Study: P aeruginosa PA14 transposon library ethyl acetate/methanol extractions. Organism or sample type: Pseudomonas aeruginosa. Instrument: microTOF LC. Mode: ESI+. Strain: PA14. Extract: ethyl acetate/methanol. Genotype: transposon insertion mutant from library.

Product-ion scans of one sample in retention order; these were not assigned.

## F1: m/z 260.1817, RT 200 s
#m/z | Relative
121.051 | 49
145.084 | 57
146.065 | 166
147.069 | 136
148.075 | 71
156.086 | 44
158.060 | 93
159.070 | 471
160.077 | 84
162.051 | 193
172.088 | 47
175.065 | 1000
176.072 | 294
184.073 | 57
186.094 | 213
187.095 | 102
188.075 | 242
189.078 | 109
199.096 | 52
200.024 | 62
200.105 | 49
202.094 | 68

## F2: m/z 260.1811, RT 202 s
#m/z | Relative
130.071 | 65
146.063 | 177
147.069 | 177
159.069 | 278
160.080 | 44
162.059 | 131
172.080 | 131
174.063 | 62
175.067 | 1000
176.071 | 205
186.092 | 234
188.075 | 196
199.099 | 88
200.109 | 41
214.128 | 68
215.155 | 45
258.162 | 44

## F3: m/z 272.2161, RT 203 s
#m/z | Relative
104.051 | 172
159.068 | 1000
160.069 | 121
167.046 | 153
172.078 | 408
173.089 | 134
174.063 | 147
175.065 | 198
184.080 | 930
186.083 | 159
188.066 | 166
189.072 | 153
198.090 | 166
202.084 | 147
212.109 | 127
224.109 | 166
253.050 | 268
256.142 | 185
270.186 | 669

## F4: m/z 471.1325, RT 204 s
#m/z | Relative
216.128 | 101
217.048 | 67
226.060 | 65
228.144 | 96
235.119 | 56
247.048 | 1000
248.054 | 570
250.965 | 70
260.169 | 62
273.067 | 70
274.051 | 56
289.087 | 76
297.689 | 115
348.198 | 84
349.853 | 121
384.105 | 56
437.175 | 53

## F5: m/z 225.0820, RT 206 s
#m/z | Relative
152.051 | 99
153.049 | 53
170.062 | 43
171.059 | 51
179.064 | 1000
180.065 | 181
197.074 | 72
207.058 | 414
208.060 | 64

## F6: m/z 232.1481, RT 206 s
#m/z | Relative
130.063 | 61
145.053 | 68
146.065 | 54
147.065 | 74
149.937 | 54
158.062 | 169
159.070 | 1000
162.062 | 140
172.074 | 155
173.082 | 142
175.067 | 263
176.072 | 128
186.095 | 83
187.100 | 61
204.137 | 61

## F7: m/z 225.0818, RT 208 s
#m/z | Relative
152.052 | 140
153.049 | 49
170.059 | 67
179.063 | 1000
180.065 | 174
197.072 | 95
207.058 | 330
208.065 | 52

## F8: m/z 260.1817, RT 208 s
#m/z | Relative
104.047 | 45
107.882 | 47
130.069 | 40
145.060 | 43
146.060 | 174
147.071 | 205
159.070 | 352
160.069 | 62
161.080 | 40
162.061 | 144
172.075 | 146
174.057 | 59
175.066 | 1000
176.070 | 114
177.068 | 57
186.089 | 311
187.098 | 89
188.071 | 102
189.079 | 54
198.099 | 48
202.093 | 74
258.151 | 79

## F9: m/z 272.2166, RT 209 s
#m/z | Relative
123.122 | 149
159.070 | 837
160.069 | 312
172.077 | 603
172.954 | 255
173.080 | 170
175.056 | 291
176.078 | 156
184.078 | 794
185.088 | 184
186.094 | 213
188.066 | 198
189.081 | 135
199.132 | 142
201.849 | 149
207.071 | 213
270.189 | 1000

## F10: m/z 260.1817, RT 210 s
#m/z | Relative
92.065 | 43
133.054 | 86
146.064 | 186
147.070 | 300
148.070 | 43
158.061 | 115
159.072 | 346
162.057 | 70
163.058 | 121
172.082 | 133
173.086 | 65
175.063 | 1000
176.071 | 68
177.069 | 73
186.088 | 108
188.074 | 140
189.070 | 45
198.096 | 95
200.110 | 97
258.163 | 55

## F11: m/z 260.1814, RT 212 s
#m/z | Relative
146.063 | 215
147.069 | 149
158.059 | 155
159.070 | 322
171.068 | 44
172.079 | 126
173.086 | 66
175.065 | 1000
176.066 | 122
186.092 | 170
188.074 | 369
189.075 | 69
198.090 | 63
200.112 | 59
214.126 | 76
243.162 | 50
258.164 | 52

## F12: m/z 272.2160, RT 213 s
#m/z | Relative
123.008 | 202
133.053 | 115
144.049 | 158
159.075 | 590
160.077 | 137
170.116 | 104
172.078 | 678
173.080 | 104
184.077 | 743
185.082 | 437
186.087 | 312
188.144 | 126
202.113 | 153
214.053 | 126
216.138 | 164
226.089 | 158
228.087 | 148
246.153 | 148
256.234 | 120
270.190 | 1000

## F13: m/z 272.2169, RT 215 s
#m/z | Relative
145.053 | 140
159.070 | 700
160.076 | 244
168.078 | 150
169.096 | 119
170.125 | 171
171.099 | 155
172.075 | 819
173.089 | 155
175.065 | 130
184.078 | 565
185.086 | 518
186.094 | 212
198.100 | 306
199.106 | 104
200.114 | 124
202.103 | 218
226.128 | 124
270.185 | 1000

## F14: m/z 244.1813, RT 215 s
#m/z | Relative
156.083 | 149
157.084 | 99
159.069 | 1000
160.077 | 283
161.079 | 104
172.081 | 353
173.005 | 159
175.063 | 473
184.084 | 234
185.096 | 164
186.074 | 90
197.105 | 119
200.088 | 75
242.159 | 99

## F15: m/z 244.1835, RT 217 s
#m/z | Relative
120.051 | 98
130.063 | 113
136.077 | 156
146.068 | 78
154.078 | 105
156.069 | 94
158.060 | 105
159.073 | 1000
160.069 | 270
162.067 | 86
172.081 | 418
173.083 | 211
174.077 | 82
175.063 | 293
184.078 | 313
185.085 | 137
186.089 | 262
188.075 | 105
204.101 | 117
213.085 | 109
232.138 | 102
242.151 | 375

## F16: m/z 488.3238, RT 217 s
#m/z | Relative
144.087 | 322
201.071 | 407
210.109 | 576
260.187 | 458
261.114 | 559
289.012 | 441
293.242 | 373
355.239 | 356
413.261 | 763
414.288 | 458
470.291 | 1000

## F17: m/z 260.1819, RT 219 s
#m/z | Relative
146.062 | 138
147.070 | 286
158.061 | 74
159.070 | 432
160.073 | 67
162.056 | 87
172.077 | 152
174.057 | 41
175.066 | 1000
176.067 | 123
184.077 | 71
186.087 | 182
188.071 | 200
189.076 | 51
258.154 | 91

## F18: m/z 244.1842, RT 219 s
#m/z | Relative
105.039 | 106
116.055 | 77
117.059 | 72
145.053 | 66
146.056 | 133
147.070 | 135
154.078 | 90
158.059 | 66
159.070 | 1000
160.067 | 236
167.970 | 66
168.094 | 72
172.078 | 483
173.082 | 135
174.099 | 93
175.066 | 292
176.078 | 69
184.075 | 416
185.089 | 188
199.060 | 74
228.029 | 82
242.156 | 499

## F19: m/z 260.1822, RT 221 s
#m/z | Relative
130.070 | 53
131.075 | 73
134.061 | 44
146.064 | 109
147.069 | 261
148.077 | 44
158.063 | 129
159.070 | 501
160.081 | 45
162.057 | 74
172.074 | 222
173.080 | 87
175.066 | 1000
176.067 | 186
183.067 | 48
184.079 | 54
185.079 | 55
186.089 | 284
188.072 | 238
189.078 | 99
198.092 | 69
258.155 | 89

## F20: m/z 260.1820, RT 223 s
#m/z | Relative
130.067 | 45
146.064 | 85
147.070 | 179
158.062 | 86
159.071 | 495
162.058 | 194
172.077 | 174
175.065 | 1000
176.072 | 110
186.090 | 180
188.072 | 152
189.079 | 74
198.089 | 41
202.092 | 53
258.154 | 56

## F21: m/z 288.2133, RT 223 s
#m/z | Relative
130.062 | 80
132.084 | 130
147.071 | 80
159.070 | 1000
160.073 | 191
171.065 | 155
172.082 | 224
173.080 | 75
174.080 | 80
175.061 | 216
184.078 | 335
186.084 | 122
188.074 | 230
189.072 | 91
198.094 | 283
200.068 | 83
214.128 | 75
229.185 | 94
245.153 | 100
270.188 | 471
285.263 | 89
286.183 | 684

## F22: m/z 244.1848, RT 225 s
#m/z | Relative
159.069 | 1000
160.072 | 123
172.077 | 347
173.084 | 50
175.068 | 67
184.080 | 93
185.088 | 45
186.089 | 98
242.159 | 87

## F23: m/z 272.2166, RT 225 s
#m/z | Relative
117.073 | 78
146.060 | 66
147.071 | 94
158.059 | 72
159.069 | 1000
168.084 | 100
169.087 | 53
170.058 | 107
172.078 | 328
173.082 | 418
174.054 | 70
175.061 | 143
183.073 | 61
184.077 | 307
185.083 | 459
186.081 | 70
188.065 | 61
198.098 | 74
228.173 | 59
258.134 | 66
263.290 | 78
270.184 | 795

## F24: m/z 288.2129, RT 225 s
#m/z | Relative
132.058 | 155
156.078 | 93
158.059 | 193
159.069 | 1000
162.057 | 101
167.086 | 82
172.077 | 245
174.061 | 76
175.062 | 322
176.068 | 125
183.068 | 226
184.078 | 174
188.065 | 71
198.091 | 382
199.102 | 188
212.111 | 142
229.146 | 71
240.149 | 79
243.151 | 90
270.186 | 518
270.968 | 79
286.180 | 951

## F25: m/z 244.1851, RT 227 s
#m/z | Relative
144.064 | 47
159.070 | 1000
160.071 | 112
168.089 | 69
172.079 | 248
173.084 | 102
174.081 | 44
175.065 | 58
184.077 | 152
185.085 | 72
186.078 | 70
242.156 | 135

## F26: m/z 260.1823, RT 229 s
#m/z | Relative
130.069 | 87
146.064 | 67
147.069 | 120
158.065 | 120
159.071 | 925
160.074 | 134
162.057 | 200
172.077 | 255
173.089 | 44
175.065 | 1000
176.070 | 138
184.076 | 64
186.093 | 289
187.092 | 68
188.074 | 101
200.110 | 47
214.124 | 44
258.162 | 57

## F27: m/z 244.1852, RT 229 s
#m/z | Relative
158.071 | 58
159.070 | 1000
160.077 | 50
172.077 | 398
173.091 | 84
175.070 | 45
184.073 | 63
242.153 | 110

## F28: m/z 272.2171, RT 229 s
#m/z | Relative
86.086 | 61
120.043 | 62
128.071 | 51
143.071 | 64
144.049 | 85
145.053 | 68
146.068 | 48
159.072 | 1000
160.078 | 119
168.081 | 108
172.079 | 441
173.084 | 61
175.067 | 153
183.084 | 57
184.077 | 794
185.085 | 406
186.093 | 74
187.093 | 51
198.093 | 200
199.096 | 119
246.863 | 66
270.186 | 581

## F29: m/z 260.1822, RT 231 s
#m/z | Relative
146.063 | 156
147.070 | 146
158.062 | 168
159.071 | 974
160.074 | 85
162.056 | 191
172.078 | 318
175.066 | 1000
176.069 | 133
184.080 | 44
186.093 | 346
187.096 | 91
188.073 | 247
198.093 | 47
200.107 | 56
258.153 | 58

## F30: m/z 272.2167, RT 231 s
#m/z | Relative
130.070 | 86
147.064 | 44
158.070 | 50
159.071 | 973
160.075 | 281
162.059 | 89
168.086 | 85
172.079 | 294
173.085 | 189
175.058 | 129
184.079 | 707
185.084 | 255
186.090 | 267
188.075 | 50
198.089 | 59
212.109 | 46
256.163 | 40
270.187 | 1000
